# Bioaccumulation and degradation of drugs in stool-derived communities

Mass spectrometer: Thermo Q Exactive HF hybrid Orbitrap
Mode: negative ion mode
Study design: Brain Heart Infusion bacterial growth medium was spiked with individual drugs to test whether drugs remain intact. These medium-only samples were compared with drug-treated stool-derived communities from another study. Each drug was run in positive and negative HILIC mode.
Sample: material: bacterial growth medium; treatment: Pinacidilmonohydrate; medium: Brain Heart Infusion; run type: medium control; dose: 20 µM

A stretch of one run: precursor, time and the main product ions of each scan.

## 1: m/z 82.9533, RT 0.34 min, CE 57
peak_list <- data.frame(mz = c(50.9632, 66.9583, 82.9532),
  intensity = c(1, 11, 100))

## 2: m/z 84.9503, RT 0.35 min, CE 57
peak_list <- data.frame(mz = c(68.9554, 71.0133, 84.9503),
  intensity = c(12, 1, 100))

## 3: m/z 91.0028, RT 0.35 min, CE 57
peak_list <- data.frame(mz = c(52.0008, 61.0915, 73.9764, 77.0162, 81.0637, 82.9000, 86.0541, 86.9970, 88.9592),
  intensity = c(76, 77, 86, 85, 74, 90, 73, 100, 81))

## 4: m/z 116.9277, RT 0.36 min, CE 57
peak_list <- data.frame(mz = c(65.9150, 73.0283, 88.9944, 89.0743, 99.9248, 100.9250, 101.9477, 116.9277),
  intensity = c(2, 4, 2, 3, 76, 3, 3, 100))

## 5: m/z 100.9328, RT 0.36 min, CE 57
peak_list <- data.frame(mz = c(58.8892, 66.0184, 100.9326),
  intensity = c(42, 38, 100))

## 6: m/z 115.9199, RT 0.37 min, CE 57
peak_list <- data.frame(mz = c(99.9250, 106.1243, 115.9198),
  intensity = c(100, 8, 100))

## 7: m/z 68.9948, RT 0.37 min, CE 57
peak_list <- data.frame(mz = c(68.9948),
  intensity = c(100))

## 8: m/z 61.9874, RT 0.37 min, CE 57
peak_list <- data.frame(mz = c(50.1732, 50.7495, 51.0794, 52.3093, 52.4322, 52.7578, 53.5214, 54.3272, 54.6464, 55.1292, 56.2606, 56.7558, 58.0207, 58.1807, 58.3876, 59.3047, 59.3967, 61.9874),
  intensity = c(1, 2, 2, 1, 1, 2, 1, 2, 2, 2, 2, 2, 2, 2, 1, 1, 2, 100))

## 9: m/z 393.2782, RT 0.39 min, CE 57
peak_list <- data.frame(mz = c(59.4849, 69.9012, 157.9162, 206.7493, 239.5190, 302.5613),
  intensity = c(58, 54, 62, 97, 63, 100))

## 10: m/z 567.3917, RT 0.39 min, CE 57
peak_list <- data.frame(mz = c(68.2377, 74.3198, 97.1778, 109.5152, 139.3435, 487.1570),
  intensity = c(74, 75, 74, 76, 90, 100))

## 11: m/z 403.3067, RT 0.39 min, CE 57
peak_list <- data.frame(mz = c(53.2387, 65.2317, 65.9112, 129.5433, 185.6324, 203.7234, 210.5914, 233.6437, 350.2973),
  intensity = c(100, 82, 90, 89, 86, 96, 97, 92, 100))

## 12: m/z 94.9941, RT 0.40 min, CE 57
peak_list <- data.frame(mz = c(75.2689, 81.5795, 82.0425, 83.6268, 94.9940),
  intensity = c(24, 21, 22, 23, 100))

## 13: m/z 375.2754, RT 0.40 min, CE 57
peak_list <- data.frame(mz = c(73.3427, 80.8190, 94.6540, 153.9323, 174.3895, 178.0521, 196.7460, 203.3395, 218.2989, 302.5746, 347.8003),
  intensity = c(80, 72, 87, 73, 86, 81, 83, 63, 80, 100, 84))

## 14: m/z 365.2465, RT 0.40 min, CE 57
peak_list <- data.frame(mz = c(55.3431, 104.9453, 141.6292, 222.2199, 241.0078),
  intensity = c(88, 87, 95, 100, 97))

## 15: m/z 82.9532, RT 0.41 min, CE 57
peak_list <- data.frame(mz = c(66.9583, 82.9532),
  intensity = c(12, 100))

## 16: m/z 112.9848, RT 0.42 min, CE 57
peak_list <- data.frame(mz = c(68.9948, 112.9846),
  intensity = c(100, 4))

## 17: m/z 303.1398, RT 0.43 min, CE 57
peak_list <- data.frame(mz = c(57.9748, 93.0447, 244.1569),
  intensity = c(100, 2, 3))

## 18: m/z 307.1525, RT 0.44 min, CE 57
peak_list <- data.frame(mz = c(61.9874, 93.0449, 244.1567),
  intensity = c(100, 14, 20))

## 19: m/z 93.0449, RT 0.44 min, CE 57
peak_list <- data.frame(mz = c(58.0790, 66.0339, 93.0450),
  intensity = c(3, 4, 100))

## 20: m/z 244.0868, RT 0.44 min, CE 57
peak_list <- data.frame(mz = c(93.0449),
  intensity = c(100))

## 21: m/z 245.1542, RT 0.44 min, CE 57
peak_list <- data.frame(mz = c(93.0449, 94.0419, 94.0481),
  intensity = c(100, 7, 57))

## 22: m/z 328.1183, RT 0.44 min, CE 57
peak_list <- data.frame(mz = c(66.9581, 82.9532),
  intensity = c(5, 100))

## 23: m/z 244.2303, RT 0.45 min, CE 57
peak_list <- data.frame(mz = c(93.0449),
  intensity = c(100))

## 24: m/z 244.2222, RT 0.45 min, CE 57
peak_list <- data.frame(mz = c(93.0449),
  intensity = c(100))

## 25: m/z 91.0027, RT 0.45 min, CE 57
peak_list <- data.frame(mz = c(60.3693, 73.5179, 75.5570),
  intensity = c(88, 92, 100))

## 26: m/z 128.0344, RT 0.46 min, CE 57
peak_list <- data.frame(mz = c(51.8684, 53.2992, 69.6287, 79.9564, 93.5997, 124.9331, 128.0346),
  intensity = c(5, 5, 6, 9, 6, 5, 100))

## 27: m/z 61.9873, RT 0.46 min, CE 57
peak_list <- data.frame(mz = c(51.8834, 61.9874),
  intensity = c(1, 100))

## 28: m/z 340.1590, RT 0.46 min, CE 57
peak_list <- data.frame(mz = c(93.0448, 94.9939, 200.8210, 216.9039, 243.2210, 244.1576),
  intensity = c(74, 25, 19, 17, 16, 100))

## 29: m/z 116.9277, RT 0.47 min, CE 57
peak_list <- data.frame(mz = c(73.0284, 99.9249, 115.0963, 116.9277),
  intensity = c(6, 67, 2, 100))

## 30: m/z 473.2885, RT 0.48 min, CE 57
peak_list <- data.frame(mz = c(51.5066, 56.1588, 93.0448, 108.4247, 238.6073, 244.1565, 250.6399),
  intensity = c(57, 45, 100, 62, 60, 70, 52))

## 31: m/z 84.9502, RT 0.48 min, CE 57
peak_list <- data.frame(mz = c(68.9554, 80.0743, 84.9503),
  intensity = c(13, 1, 100))

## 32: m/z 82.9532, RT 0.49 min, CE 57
peak_list <- data.frame(mz = c(66.9583, 82.9532),
  intensity = c(12, 100))

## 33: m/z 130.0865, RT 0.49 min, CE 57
peak_list <- data.frame(mz = c(112.7907, 130.0866),
  intensity = c(3, 100))

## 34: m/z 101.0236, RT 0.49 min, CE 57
peak_list <- data.frame(mz = c(57.0335, 101.0231),
  intensity = c(69, 100))

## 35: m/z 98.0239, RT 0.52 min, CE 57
peak_list <- data.frame(mz = c(53.2685, 95.9265, 98.0239),
  intensity = c(27, 26, 100))

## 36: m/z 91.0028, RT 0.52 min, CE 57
peak_list <- data.frame(mz = c(52.2290, 70.3561, 87.9021),
  intensity = c(84, 85, 100))

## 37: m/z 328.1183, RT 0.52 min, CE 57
peak_list <- data.frame(mz = c(50.2176, 53.8081, 60.4311, 66.9581, 73.6138, 77.5585, 82.9532, 90.7598, 99.7924, 99.9247, 130.4508, 149.5140, 157.3430),
  intensity = c(2, 3, 3, 7, 3, 3, 100, 3, 3, 3, 3, 3, 3))

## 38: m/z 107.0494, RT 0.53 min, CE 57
peak_list <- data.frame(mz = c(91.9398, 107.0494),
  intensity = c(1, 100))

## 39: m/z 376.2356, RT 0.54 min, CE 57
peak_list <- data.frame(mz = c(93.0448, 99.0748, 152.0525, 160.8743, 244.1568),
  intensity = c(73, 22, 23, 24, 100))

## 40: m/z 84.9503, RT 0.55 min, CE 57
peak_list <- data.frame(mz = c(52.9602, 68.9554, 84.9503),
  intensity = c(1, 13, 100))

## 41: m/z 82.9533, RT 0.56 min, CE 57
peak_list <- data.frame(mz = c(66.9583, 82.9532),
  intensity = c(13, 100))

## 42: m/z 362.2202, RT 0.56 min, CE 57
peak_list <- data.frame(mz = c(57.3314, 74.2212, 92.3081, 93.0450, 117.4865, 126.2662, 135.1217, 200.3676, 235.6784, 244.1565),
  intensity = c(22, 27, 22, 100, 19, 25, 24, 26, 23, 91))

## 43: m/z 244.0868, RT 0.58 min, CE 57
peak_list <- data.frame(mz = c(93.0449),
  intensity = c(100))

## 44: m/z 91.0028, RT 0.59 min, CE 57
peak_list <- data.frame(mz = c(50.4623, 50.8708, 53.4241, 55.2353, 64.2943, 67.0432),
  intensity = c(97, 100, 75, 88, 99, 84))

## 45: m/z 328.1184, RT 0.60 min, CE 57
peak_list <- data.frame(mz = c(66.9583, 82.9533),
  intensity = c(7, 100))

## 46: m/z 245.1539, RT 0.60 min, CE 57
peak_list <- data.frame(mz = c(66.0337, 93.0450, 94.0482),
  intensity = c(2, 100, 56))

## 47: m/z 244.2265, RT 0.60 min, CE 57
peak_list <- data.frame(mz = c(93.0449),
  intensity = c(100))

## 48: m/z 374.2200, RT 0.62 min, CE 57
peak_list <- data.frame(mz = c(50.6058, 61.1996, 72.5319, 74.7705, 79.3824, 93.0448, 105.5539, 111.3769, 118.4700, 124.7278, 244.1562),
  intensity = c(47, 45, 45, 50, 55, 82, 48, 55, 73, 48, 100))

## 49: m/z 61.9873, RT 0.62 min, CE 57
peak_list <- data.frame(mz = c(59.9325, 61.9874),
  intensity = c(1, 100))

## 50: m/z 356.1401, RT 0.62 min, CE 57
peak_list <- data.frame(mz = c(79.9563, 95.9337, 95.9513, 110.9572, 110.9750),
  intensity = c(10, 30, 4, 100, 50))

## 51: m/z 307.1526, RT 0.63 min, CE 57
peak_list <- data.frame(mz = c(61.9874, 93.0449, 244.1568),
  intensity = c(100, 11, 21))

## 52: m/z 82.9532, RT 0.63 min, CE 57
peak_list <- data.frame(mz = c(66.9583, 82.9532),
  intensity = c(13, 100))

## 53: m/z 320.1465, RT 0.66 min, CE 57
peak_list <- data.frame(mz = c(61.9875, 208.1712, 257.1495, 273.1308),
  intensity = c(100, 6, 9, 5))

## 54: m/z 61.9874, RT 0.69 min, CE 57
peak_list <- data.frame(mz = c(61.9874),
  intensity = c(100))

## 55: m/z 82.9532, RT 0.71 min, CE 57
peak_list <- data.frame(mz = c(66.9582, 82.9533),
  intensity = c(13, 100))

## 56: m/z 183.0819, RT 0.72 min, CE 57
peak_list <- data.frame(mz = c(68.9945, 112.9852, 116.9945, 139.0507, 139.0918, 183.0818),
  intensity = c(9, 4, 6, 11, 86, 100))

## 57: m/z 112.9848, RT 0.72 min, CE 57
peak_list <- data.frame(mz = c(68.9949, 112.9851),
  intensity = c(100, 4))

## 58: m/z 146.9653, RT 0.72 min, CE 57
peak_list <- data.frame(mz = c(61.9874, 68.9949, 71.0128, 80.9844, 81.9006, 87.9245, 102.9482, 117.0158),
  intensity = c(100, 5, 3, 3, 3, 9, 10, 6))

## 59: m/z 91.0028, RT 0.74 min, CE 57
peak_list <- data.frame(mz = c(67.8027, 69.3108),
  intensity = c(100, 90))

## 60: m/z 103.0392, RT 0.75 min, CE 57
peak_list <- data.frame(mz = c(57.0337, 103.0392),
  intensity = c(69, 100))

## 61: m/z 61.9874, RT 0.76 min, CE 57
peak_list <- data.frame(mz = c(61.9874),
  intensity = c(100))

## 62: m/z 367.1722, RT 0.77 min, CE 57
peak_list <- data.frame(mz = c(54.6037, 58.7903, 63.7499, 80.5641, 100.3478, 101.4410, 139.0910, 183.0818, 271.3806),
  intensity = c(20, 17, 16, 18, 19, 15, 24, 100, 17))

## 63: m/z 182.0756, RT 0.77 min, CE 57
peak_list <- data.frame(mz = c(138.0551, 138.0854, 182.0759),
  intensity = c(34, 84, 100))

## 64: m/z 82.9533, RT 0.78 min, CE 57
peak_list <- data.frame(mz = c(66.9583, 82.9533),
  intensity = c(12, 100))

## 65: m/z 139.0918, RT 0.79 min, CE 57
peak_list <- data.frame(mz = c(55.0180, 111.0080, 139.0920),
  intensity = c(18, 23, 100))

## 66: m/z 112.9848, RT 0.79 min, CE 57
peak_list <- data.frame(mz = c(68.9949, 112.9843),
  intensity = c(100, 5))

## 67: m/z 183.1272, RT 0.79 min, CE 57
peak_list <- data.frame(mz = c(136.0697, 139.0918, 139.1227, 183.1287),
  intensity = c(2, 100, 2, 2))

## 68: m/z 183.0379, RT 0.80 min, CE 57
peak_list <- data.frame(mz = c(136.0689, 139.0917, 147.0995),
  intensity = c(3, 100, 3))

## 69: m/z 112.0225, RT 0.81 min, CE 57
peak_list <- data.frame(mz = c(64.2068, 66.9483, 69.8730, 72.3417, 112.0229),
  intensity = c(5, 5, 5, 5, 100))

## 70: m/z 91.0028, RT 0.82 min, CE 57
peak_list <- data.frame(mz = c(72.6848, 75.3613),
  intensity = c(99, 100))

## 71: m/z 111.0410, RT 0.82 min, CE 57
peak_list <- data.frame(mz = c(54.2298, 111.0400),
  intensity = c(81, 100))

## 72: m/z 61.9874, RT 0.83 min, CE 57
peak_list <- data.frame(mz = c(61.9874),
  intensity = c(100))

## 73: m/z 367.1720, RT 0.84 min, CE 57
peak_list <- data.frame(mz = c(83.9288, 91.0552, 121.1118, 183.0815),
  intensity = c(93, 86, 100, 100))

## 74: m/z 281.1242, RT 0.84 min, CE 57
peak_list <- data.frame(mz = c(50.9855, 109.0894, 109.3375),
  intensity = c(88, 91, 100))
